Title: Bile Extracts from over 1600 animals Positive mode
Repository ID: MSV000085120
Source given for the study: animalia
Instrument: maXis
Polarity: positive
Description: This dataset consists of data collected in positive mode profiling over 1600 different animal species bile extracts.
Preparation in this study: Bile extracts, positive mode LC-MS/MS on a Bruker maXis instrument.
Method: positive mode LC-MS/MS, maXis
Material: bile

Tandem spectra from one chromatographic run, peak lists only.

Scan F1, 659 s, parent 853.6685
BEGIN PEAKS
115.118 [1]
146.980 [2]
158.963 [1]
198.950 [1]
226.952 [4]
243.933 [3]
294.945 [2]
305.198 [1]
430.910 [2]
503.329 [1]
527.331 [1]
583.007 [1]
783.573 [2]
785.549 [1]
785.658 [3]
786.614 [1]
787.686 [1]
850.569 [2]
850.678 [10]
851.570 [2]
851.651 [5]
853.672 [100]
END PEAKS

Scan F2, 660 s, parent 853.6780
BEGIN PEAKS
165.093 [1]
226.953 [3]
421.231 [1]
454.230 [1]
527.319 [1]
544.451 [1]
619.481 [1]
721.585 [1]
725.467 [1]
771.679 [1]
783.575 [1]
784.552 [1]
784.609 [1]
785.648 [3]
786.647 [2]
786.697 [1]
850.479 [1]
850.607 [1]
850.675 [9]
851.643 [3]
851.687 [4]
853.676 [100]
END PEAKS

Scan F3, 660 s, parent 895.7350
BEGIN PEAKS
158.965 [10]
226.954 [16]
291.190 [6]
291.221 [3]
319.227 [19]
321.247 [6]
352.093 [4]
577.515 [4]
578.517 [5]
579.519 [4]
585.448 [7]
599.493 [4]
600.513 [4]
613.465 [10]
615.489 [6]
639.494 [5]
640.486 [4]
641.510 [8]
642.542 [3]
893.403 [4]
893.708 [6]
895.741 [100]
END PEAKS

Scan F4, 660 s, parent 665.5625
BEGIN PEAKS
144.081 [3]
158.966 [9]
167.053 [3]
226.953 [11]
296.021 [3]
335.111 [2]
339.292 [3]
352.933 [3]
363.002 [3]
392.901 [3]
404.327 [2]
597.435 [2]
598.494 [4]
662.563 [4]
662.607 [9]
663.465 [4]
663.520 [8]
663.604 [5]
665.569 [100]
END PEAKS

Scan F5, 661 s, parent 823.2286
BEGIN PEAKS
158.972 [5]
184.060 [4]
226.950 [20]
253.170 [4]
321.144 [4]
337.254 [4]
421.109 [4]
421.146 [9]
421.231 [100]
422.151 [5]
422.232 [44]
423.234 [4]
619.439 [5]
619.502 [5]
688.583 [4]
688.624 [10]
757.584 [4]
759.589 [4]
759.639 [4]
819.629 [8]
821.313 [4]
821.635 [9]
END PEAKS

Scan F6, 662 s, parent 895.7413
BEGIN PEAKS
158.961 [4]
226.953 [13]
283.262 [5]
284.261 [3]
291.184 [5]
293.216 [5]
319.222 [26]
320.199 [5]
320.223 [9]
321.238 [6]
585.405 [3]
585.469 [4]
613.467 [10]
614.474 [6]
615.468 [4]
639.492 [7]
640.501 [5]
641.496 [4]
642.511 [3]
760.642 [3]
893.708 [4]
895.736 [100]
END PEAKS

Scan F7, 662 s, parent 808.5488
BEGIN PEAKS
158.970 [29]
186.130 [38]
200.948 [29]
226.955 [100]
255.166 [28]
256.092 [29]
265.967 [30]
311.288 [42]
336.920 [35]
381.212 [32]
399.278 [33]
406.325 [27]
422.236 [27]
467.323 [30]
488.001 [27]
535.239 [28]
671.565 [44]
675.547 [28]
741.440 [35]
741.494 [32]
763.232 [27]
806.594 [60]
END PEAKS

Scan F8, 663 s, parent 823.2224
BEGIN PEAKS
175.140 [4]
214.148 [4]
226.955 [17]
264.262 [4]
321.130 [7]
366.079 [4]
421.059 [4]
421.228 [100]
422.227 [35]
423.228 [6]
619.380 [4]
619.510 [4]
620.527 [4]
689.545 [5]
757.580 [8]
779.523 [5]
819.657 [4]
820.481 [4]
820.626 [4]
821.516 [5]
821.551 [5]
821.652 [7]
END PEAKS

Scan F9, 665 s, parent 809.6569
BEGIN PEAKS
115.080 [2]
157.104 [2]
158.980 [2]
226.951 [4]
227.075 [2]
229.144 [2]
260.206 [2]
261.093 [3]
270.970 [2]
341.201 [2]
347.201 [2]
421.225 [2]
517.442 [2]
674.626 [2]
681.596 [2]
741.490 [4]
742.512 [2]
743.555 [2]
764.762 [2]
807.571 [2]
807.646 [2]
809.648 [100]
END PEAKS

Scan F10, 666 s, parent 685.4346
BEGIN PEAKS
177.053 [5]
207.124 [5]
226.949 [9]
280.893 [5]
421.222 [5]
614.442 [4]
619.538 [15]
682.741 [5]
683.262 [6]
683.433 [100]
683.553 [6]
683.627 [6]
685.437 [53]
END PEAKS

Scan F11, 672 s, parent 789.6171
BEGIN PEAKS
117.092 [3]
158.968 [4]
211.095 [18]
226.956 [8]
321.157 [4]
421.212 [5]
430.921 [4]
505.362 [6]
533.382 [15]
579.535 [7]
581.502 [4]
601.514 [7]
602.517 [7]
764.182 [6]
764.520 [6]
764.859 [5]
785.622 [6]
785.667 [6]
786.642 [6]
787.551 [7]
787.635 [11]
789.616 [100]
END PEAKS

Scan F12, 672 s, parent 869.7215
BEGIN PEAKS
158.965 [5]
226.957 [26]
291.191 [5]
294.940 [4]
319.202 [14]
319.231 [21]
320.171 [4]
321.229 [6]
347.236 [6]
362.923 [5]
451.369 [5]
551.516 [7]
585.454 [7]
613.399 [5]
613.473 [21]
614.480 [7]
615.389 [5]
615.511 [6]
641.521 [4]
661.497 [4]
867.683 [8]
869.725 [100]
END PEAKS
